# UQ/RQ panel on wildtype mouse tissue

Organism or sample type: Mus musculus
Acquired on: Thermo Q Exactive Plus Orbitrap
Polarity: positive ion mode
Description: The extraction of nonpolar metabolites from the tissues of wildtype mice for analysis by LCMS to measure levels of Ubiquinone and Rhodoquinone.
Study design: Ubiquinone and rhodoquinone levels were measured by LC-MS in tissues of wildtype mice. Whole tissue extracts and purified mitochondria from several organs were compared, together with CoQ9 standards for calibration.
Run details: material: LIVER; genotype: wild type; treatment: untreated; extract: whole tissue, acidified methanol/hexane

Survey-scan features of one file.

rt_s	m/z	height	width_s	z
596	822.586	2.2e4	3	-
596	831.565	1.8e4	6	-
596	947.496	2.0e4	9	1
596	886.559	3.9e4	5	-
596	992.490	3.3e4	7	-
596	891.477	2.2e4	4	-
596	994.483	1.6e4	1	-
596	908.521	2.2e4	1	-
596	914.469	2.1e4	4	-
596	923.501	2.8e4	10	-
597	968.487	3.8e4	7	1
597	903.489	2.2e4	1	-
597	951.518	1.7e4	3	-
597	965.465	1.7e4	2	-
597	966.484	4.2e4	7	-
597	818.443	3.6e4	2	-
597	990.482	3.2e4	6	1
597	840.564	1.9e4	3	-
597	844.524	1.9e4	1	-
597	814.549	4.1e4	2	1
597	907.485	2.8e4	2	-
597	730.553	2.1e4	7	-
597	891.467	1.8e4	2	-
597	823.561	1.6e4	2	-
597	964.474	2.4e4	6	1
598	988.469	2.5e4	6	-
598	994.495	1.8e4	2	-
598	967.490	2.3e4	1	-
598	748.568	1.7e4	7	-
598	813.020	1.7e4	2	-
598	849.484	2.0e4	2	-
598	819.448	1.7e4	3	-
598	818.427	2.6e4	2	-
598	839.560	1.9e4	4	-
598	822.606	2.6e4	4	-
598	867.511	1.6e4	2	-
599	848.477	3.3e4	1	-
599	943.485	2.5e4	1	-
599	877.581	3.1e4	3	-
599	857.428	2.4e4	2	-
599	873.498	1.6e4	1	-
599	743.539	1.6e4	4	-
599	815.542	2.4e4	2	-
599	906.618	2.2e4	4	-
599	839.549	2.0e4	5	-
599	840.546	2.5e4	2	-
599	865.465	1.7e4	1	-
600	801.696	2.7e4	3	-
600	927.498	1.9e4	3	-
600	816.556	2.5e4	10	-
600	822.576	2.2e4	1	-
600	966.530	2.2e4	4	-
600	892.541	2.6e4	2	-
600	930.515	1.7e4	1	-
601	779.554	2.4e4	6	-
601	865.527	1.8e4	1	-
601	754.540	3.6e4	6	-
601	818.577	3.5e4	6	1
601	789.511	2.8e4	3	-
601	841.537	2.1e4	3	-
601	802.528	3.0e4	2	1
601	934.540	2.3e4	2	-
601	864.536	2.6e4	2	-
601	944.439	4.2e4	2	-
601	903.482	4.0e4	3	-
601	876.462	4.0e4	1	1
601	798.605	3.4e4	2	-
601	815.546	2.5e4	6	-
601	914.528	1.8e4	4	-
601	840.532	4.0e4	3	-
601	862.507	3.3e4	3	-
601	866.456	3.2e4	3	-
601	816.559	2.7e4	7	-
601	898.559	2.2e4	2	-
601	943.534	2.2e4	3	-
602	886.553	4.4e4	12	-
602	880.500	3.6e4	4	-
602	929.508	2.9e4	4	1
602	924.582	2.7e4	2	-
602	913.556	2.1e4	3	-
602	974.485	1.9e4	4	-
602	928.500	1.7e4	8	-
602	883.521	4.2e4	9	-
602	842.555	2.8e4	3	-
602	930.503	2.3e4	2	-
602	986.527	2.1e4	2	-
602	986.517	1.6e4	2	-
602	901.582	3.5e4	3	-
602	945.470	1.8e4	1	-
602	763.501	4.0e4	4	-
602	890.554	3.4e4	4	-
602	842.542	1.8e4	1	-
603	878.590	2.8e4	3	-
603	934.530	2.8e4	2	-
603	861.630	1.8e4	11	-
603	755.549	1.6e4	6	-
603	906.606	3.9e4	9	-
603	840.561	2.2e4	3	-
603	934.523	3.8e4	2	1
603	891.536	1.8e4	2	-
603	984.527	1.6e4	2	-
604	814.550	4.0e4	36	-
604	925.514	4.0e4	8	1
604	824.444	2.3e4	2	-
604	980.496	2.0e4	2	-
604	947.502	1.7e4	5	-
604	958.511	1.7e4	4	1
604	877.569	4.2e4	26	-
604	941.488	2.9e4	11	-
604	870.559	2.6e4	1	-
604	861.515	2.1e4	3	-
604	870.545	2.8e4	1	-
604	897.483	3.0e4	3	-
604	942.505	2.0e4	2	-
604	899.495	1.6e4	5	-
604	864.457	2.4e4	6	-
604	923.506	2.0e4	13	1
605	854.582	3.4e4	14	-
605	861.637	1.7e4	1	-
605	940.508	1.6e4	3	-
605	903.601	2.6e4	3	-
605	748.560	1.6e4	3	-
605	778.581	2.1e4	2	-
605	799.548	1.9e4	1	-
605	800.668	1.7e4	3	-
605	754.555	2.3e4	2	-
605	898.483	2.1e4	3	-
606	860.485	3.9e4	7	-
606	874.501	2.6e4	2	-
606	874.479	2.9e4	6	-
606	861.494	2.4e4	3	-
606	878.580	2.6e4	4	1
606	818.441	1.6e4	14	-
606	890.565	2.2e4	2	-
606	900.514	2.1e4	2	-
606	896.490	1.8e4	2	-
606	842.533	1.7e4	6	-
606	850.477	2.7e4	2	-
606	748.545	1.9e4	4	-
607	857.576	2.5e4	7	-
607	865.459	1.6e4	2	-
607	831.582	2.6e4	1	-
607	854.404	2.5e4	1	-
607	883.514	2.8e4	1	-
607	850.492	2.2e4	3	1
607	942.502	1.7e4	1	-
607	870.540	1.7e4	2	-
607	800.642	1.6e4	2	-
607	858.502	3.5e4	5	-
607	866.494	1.9e4	1	-
608	861.631	2.0e4	4	1
608	753.546	1.7e4	19	-
608	779.558	1.6e4	9	-
608	897.487	1.9e4	2	-
608	854.422	1.7e4	7	-
608	924.506	1.7e4	10	-
608	878.565	1.9e4	1	-
608	883.518	2.8e4	2	-
608	861.510	2.4e4	3	-
608	800.637	1.9e4	1	-
609	881.509	3.7e4	2	-
609	845.544	1.9e4	1	-
609	926.517	1.9e4	7	-
609	898.488	1.7e4	5	-
609	822.598	2.8e4	5	-
609	848.472	2.2e4	7	-
609	900.510	1.7e4	3	-
610	839.546	1.8e4	1	-
610	799.685	2.8e4	1	-
610	840.563	1.7e4	2	-
610	650.521	3.0e4	20	-
610	831.573	2.6e4	19	-
610	881.511	3.2e4	17	-
610	874.496	2.1e4	2	-
610	942.493	1.8e4	2	-
611	868.529	1.6e4	10	-
611	748.529	2.4e4	2	-
611	850.491	2.2e4	4	-
611	966.483	2.1e4	8	-
611	852.573	2.1e4	3	-
611	890.576	2.0e4	2	-
611	763.492	1.9e4	4	-
611	842.536	1.8e4	4	-
611	901.516	1.7e4	3	-
611	839.543	2.2e4	1	-
611	897.488	1.7e4	3	-
612	906.603	3.2e4	1	-
612	860.484	4.0e4	3	-
612	883.515	2.2e4	1	-
612	864.458	1.8e4	3	-
612	862.630	1.7e4	2	-
613	802.484	2.4e4	1	-
613	801.694	3.3e4	53	-
613	752.537	2.8e4	1	-
613	861.620	2.0e4	1	-
613	850.492	2.1e4	1	-
614	822.599	2.8e4	2	-
614	864.443	1.9e4	3	-
614	855.584	1.7e4	1	-
614	752.546	3.5e4	5	-
